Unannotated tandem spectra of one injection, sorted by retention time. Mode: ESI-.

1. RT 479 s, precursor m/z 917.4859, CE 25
# m/z	rel_int
112.9850	100
174.9558	36
214.0769	8
290.0884	17
580.0718	9
605.3911	8
640.0743	10
859.3204	9

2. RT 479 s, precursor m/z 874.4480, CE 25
# m/z	rel_int
79.7447	26
92.2734	24
112.9852	100
120.0458	22
121.0937	29

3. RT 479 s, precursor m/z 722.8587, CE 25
# m/z	rel_int
199.1705	4
227.2021	100
228.2058	8
255.2338	6
452.2801	4
662.4795	23
663.4835	8

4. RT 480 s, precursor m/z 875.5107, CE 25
# m/z	rel_int
112.9854	3
118.9661	3
146.9607	24
174.9560	100
328.9985	2

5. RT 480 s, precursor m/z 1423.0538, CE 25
# m/z	rel_int
78.9581	3
168.0428	8
227.2028	11
253.2168	2
391.0786	2
562.3860	2
662.4801	5
685.5316	100
686.5384	2
745.5097	5
854.6702	2

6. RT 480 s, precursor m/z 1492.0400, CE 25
# m/z	rel_int
112.9850	100
165.2086	6
173.7948	6
224.0747	7
269.9100	7
685.5339	23
686.5357	29
785.7072	7

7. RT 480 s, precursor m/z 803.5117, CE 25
# m/z	rel_int
102.9561	100
112.8387	5
421.8529	6
500.5035	6
516.0078	6
685.5267	13

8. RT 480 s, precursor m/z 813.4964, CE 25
# m/z	rel_int
112.9849	100
253.2188	3
281.2491	3
685.5312	10
745.5077	3

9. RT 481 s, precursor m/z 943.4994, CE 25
# m/z	rel_int
109.0515	2
146.9607	7
174.9559	100
242.9431	12

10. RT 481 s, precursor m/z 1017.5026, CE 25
# m/z	rel_int
112.9850	100
180.9726	22
244.2671	8
248.9609	30
329.8874	7
330.9850	8
459.8882	8
809.4188	8

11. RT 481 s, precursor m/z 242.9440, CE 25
# m/z	rel_int
146.9608	28
174.9559	100

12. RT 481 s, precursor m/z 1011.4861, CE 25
# m/z	rel_int
89.9207	4
146.9608	12
174.9557	100
216.0463	7
242.9442	45
310.9313	7
381.3132	5
685.5312	11

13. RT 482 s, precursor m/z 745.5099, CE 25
# m/z	rel_int
78.9582	5
168.0429	20
253.2176	3
281.2493	3
685.5319	100

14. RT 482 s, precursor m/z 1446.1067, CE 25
# m/z	rel_int
78.9582	4
168.0427	8
253.2174	2
281.2496	2
301.9493	2
685.5317	100
686.5351	3
745.5153	4

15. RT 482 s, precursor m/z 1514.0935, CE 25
# m/z	rel_int
112.9849	100
160.6024	2
168.0426	3
253.2168	3
685.5323	36
745.5109	4
1019.6564	2

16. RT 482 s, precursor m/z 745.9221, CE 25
# m/z	rel_int
78.9582	10
168.0430	31
253.2197	2
281.2502	2
685.5320	100
686.5353	34

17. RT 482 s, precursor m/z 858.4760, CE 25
# m/z	rel_int
89.0238	15
101.0237	10
112.9849	100
152.9956	35
157.0108	10
180.9725	11
223.0013	16
241.0125	84
242.0158	13
253.2186	14
254.2228	9
259.0253	8
277.2180	37
278.2218	28
279.2347	9
281.2501	46
282.2539	32
297.0390	11
303.2342	16
305.2492	14
417.2446	23
580.3049	19
841.5404	9

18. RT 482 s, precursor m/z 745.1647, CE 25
# m/z	rel_int
78.9582	5
168.0429	19
685.5318	100

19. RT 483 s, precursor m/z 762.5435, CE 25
# m/z	rel_int
132.9049	27
135.1256	30
168.0435	26
175.0229	24
227.2021	59
327.1706	37
327.2334	47
620.7549	27
685.5308	100

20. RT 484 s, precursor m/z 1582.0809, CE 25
# m/z	rel_int
80.1346	5
80.2043	5
84.9291	4
96.4041	4
111.3744	5
112.9850	100
131.9251	4
153.4669	4
174.9564	9
180.9729	11
193.2800	5
301.9037	8
352.8317	5
685.5355	28
934.3890	6
971.1248	5
1028.1899	6
1350.1617	5

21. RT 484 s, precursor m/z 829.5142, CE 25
# m/z	rel_int
128.9590	31
152.9952	24
250.8256	13
255.2333	32
256.2370	16
301.9006	45
392.2246	17
408.0999	17
685.5349	100
742.4533	17

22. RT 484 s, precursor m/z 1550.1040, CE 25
# m/z	rel_int
82.7845	12
82.8113	11
105.9301	16
132.2360	13
216.1495	13
246.9264	12
286.3371	13
630.2053	14
685.5309	100
686.5338	70
1160.3668	14

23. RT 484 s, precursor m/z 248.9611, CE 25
# m/z	rel_int
112.9850	100
144.1204	4
180.9127	6
180.9724	3
214.0251	10

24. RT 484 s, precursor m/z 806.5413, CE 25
# m/z	rel_int
78.9582	19
96.9690	3
102.9561	8
152.9956	45
255.2338	100
283.2446	4
327.2345	13
391.2274	54
409.2379	24
463.2263	6
719.4691	35

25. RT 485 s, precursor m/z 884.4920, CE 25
# m/z	rel_int
112.9849	100
152.9959	2
180.9736	8
225.0103	2
241.0132	6
246.9116	2
281.2497	4
303.2354	5
304.2381	3
506.2029	2
847.3694	2

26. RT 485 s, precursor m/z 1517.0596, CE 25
# m/z	rel_int
112.9849	100
168.0422	4
215.2717	3
253.2166	3
278.8541	3
301.9480	6
352.7896	3
364.6368	3
472.3265	3
685.5314	42
686.5369	3
752.7225	4
1058.7321	4
1507.8110	3

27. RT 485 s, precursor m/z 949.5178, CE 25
# m/z	rel_int
112.9850	100
146.0125	3
180.9730	11
200.1169	3
248.9617	7
295.8817	4

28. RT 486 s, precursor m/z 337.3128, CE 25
# m/z	rel_int
82.9685	2
97.5680	2
146.6754	2
337.3127	100

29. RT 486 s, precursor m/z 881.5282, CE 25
# m/z	rel_int
112.9849	100
180.9723	9
207.0162	2
278.0667	2
281.2514	2
419.1304	2
685.5302	10

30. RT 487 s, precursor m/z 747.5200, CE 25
# m/z	rel_int
78.9582	7
168.0429	19
169.0465	4
227.2020	15
253.2181	24
685.5327	5
686.5353	10
687.5385	100
688.4944	12

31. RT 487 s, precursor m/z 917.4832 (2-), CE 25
# m/z	rel_int
80.4463	10
85.9268	10
102.0047	9
112.9848	100
143.0116	10
216.0416	14
259.2484	9
692.7771	11
889.3514	10
917.4766	26
1167.3054	11
1533.8933	17

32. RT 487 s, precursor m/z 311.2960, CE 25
# m/z	rel_int
107.9883	3
109.8789	3
146.9607	6
174.9559	100
188.1917	3
223.0407	10
241.0509	9
242.9450	4
267.0308	10
311.2965	34

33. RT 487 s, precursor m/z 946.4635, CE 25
# m/z	rel_int
146.9616	7
174.9560	100
242.9458	7
270.1829	3
315.9512	3
353.1154	3
418.7865	3
440.1139	3
480.8591	3
653.9338	3

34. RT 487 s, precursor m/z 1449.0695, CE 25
# m/z	rel_int
78.9580	3
168.0424	7
227.2033	3
253.2180	9
685.5320	100
686.5380	3
688.4920	7
745.5173	3

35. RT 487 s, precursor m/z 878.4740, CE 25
# m/z	rel_int
118.9650	3
146.9607	35
174.9559	100
261.1905	2
721.4078	2

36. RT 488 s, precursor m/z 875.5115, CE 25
# m/z	rel_int
102.9561	13
146.9607	26
174.9558	100
212.8483	4
253.2172	6
255.2328	7
291.8450	5
301.9469	10
523.6831	5
807.5113	30

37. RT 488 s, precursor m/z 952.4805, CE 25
# m/z	rel_int
112.9849	100
180.9731	10
248.9601	5
355.7345	3
411.0562	3

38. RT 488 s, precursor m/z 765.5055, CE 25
# m/z	rel_int
161.0783	34
168.0419	50
253.2181	100
301.9480	40
304.2384	59
310.0815	37
461.6505	43
498.7871	37
705.5505	77

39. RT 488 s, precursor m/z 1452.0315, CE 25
# m/z	rel_int
80.0287	2
81.0769	3
154.8357	2
168.0425	3
171.1336	3
188.0422	2
227.1774	4
227.2022	57
253.2184	100
420.4830	3
452.2842	5
686.5311	5
687.5428	4
688.4951	99
689.4918	3
748.5136	4
1273.9548	3

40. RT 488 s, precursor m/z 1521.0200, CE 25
# m/z	rel_int
89.8504	4
91.2441	4
94.9269	4
97.7260	4
105.2444	5
112.9849	100
113.9889	5
128.1151	5
186.3330	4
208.5850	5
227.2038	5
249.1923	4
253.2178	9
525.6144	5
539.0321	5
799.5522	4
864.4825	4
907.8804	5

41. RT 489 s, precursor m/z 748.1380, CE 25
# m/z	rel_int
168.0426	3
224.0694	2
227.2021	58
253.2181	100
452.2814	6
688.4953	43

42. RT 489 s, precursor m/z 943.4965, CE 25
# m/z	rel_int
102.9563	19
146.9606	13
174.9562	100
242.9441	9

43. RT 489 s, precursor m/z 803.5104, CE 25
# m/z	rel_int
78.7669	25
92.8050	24
102.9563	100
111.3243	21
121.1631	19
217.3250	32
685.5374	25

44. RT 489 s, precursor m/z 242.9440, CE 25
# m/z	rel_int
146.9608	25
174.9559	100

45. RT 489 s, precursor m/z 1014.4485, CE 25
# m/z	rel_int
102.9991	5
106.0867	4
146.9612	7
158.8873	5
162.9155	6
174.9558	100
242.9446	42
347.9206	5
353.8745	5
391.9907	5
786.8451	6

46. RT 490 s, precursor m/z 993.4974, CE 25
# m/z	rel_int
78.9579	6
152.9950	7
241.0129	19
255.2340	21
303.2339	22
391.2290	12
430.7657	5
553.2841	11
857.5218	100

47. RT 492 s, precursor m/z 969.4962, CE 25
# m/z	rel_int
112.9857	13
129.9750	11
241.0129	23
253.2184	12
281.2499	18
538.3757	10
644.1043	9
833.5217	100

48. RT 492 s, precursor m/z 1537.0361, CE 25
# m/z	rel_int
136.0649	10
149.9342	11
152.9949	10
166.7929	9
196.5674	9
241.0117	17
253.2178	21
281.2486	29
301.8978	10
417.2436	17
493.7320	9
833.5198	100

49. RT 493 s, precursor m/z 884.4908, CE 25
# m/z	rel_int
78.9582	21
112.9849	100
152.9955	35
180.9727	9
223.0016	24
241.0123	97
242.0160	18
255.2340	5
259.0231	8
259.2449	5
260.2472	4
281.2495	67
282.2532	38
297.0396	11
298.0424	4
301.9465	5
303.2341	57
304.2377	45
315.0524	4
329.2519	5
330.2508	4
417.2429	27
418.2452	22
579.2963	16
580.2993	21
598.3057	5
601.2825	4
602.2831	4

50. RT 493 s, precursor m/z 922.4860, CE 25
# m/z	rel_int
152.9965	21
281.2485	40
292.1729	20
417.2435	32
544.2724	24
619.2162	18
854.4959	100
915.8596	19
922.4918	25

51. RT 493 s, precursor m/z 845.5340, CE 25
# m/z	rel_int
77.0298	15
241.0137	25
307.2652	97
327.2370	30
845.5278	100

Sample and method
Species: Homo sapiens
Acquired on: ABI Sciex 6600 TripleTOF
Strain: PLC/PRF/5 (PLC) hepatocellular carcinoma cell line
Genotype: circLARP2 knockout
Material: Cultured cells
This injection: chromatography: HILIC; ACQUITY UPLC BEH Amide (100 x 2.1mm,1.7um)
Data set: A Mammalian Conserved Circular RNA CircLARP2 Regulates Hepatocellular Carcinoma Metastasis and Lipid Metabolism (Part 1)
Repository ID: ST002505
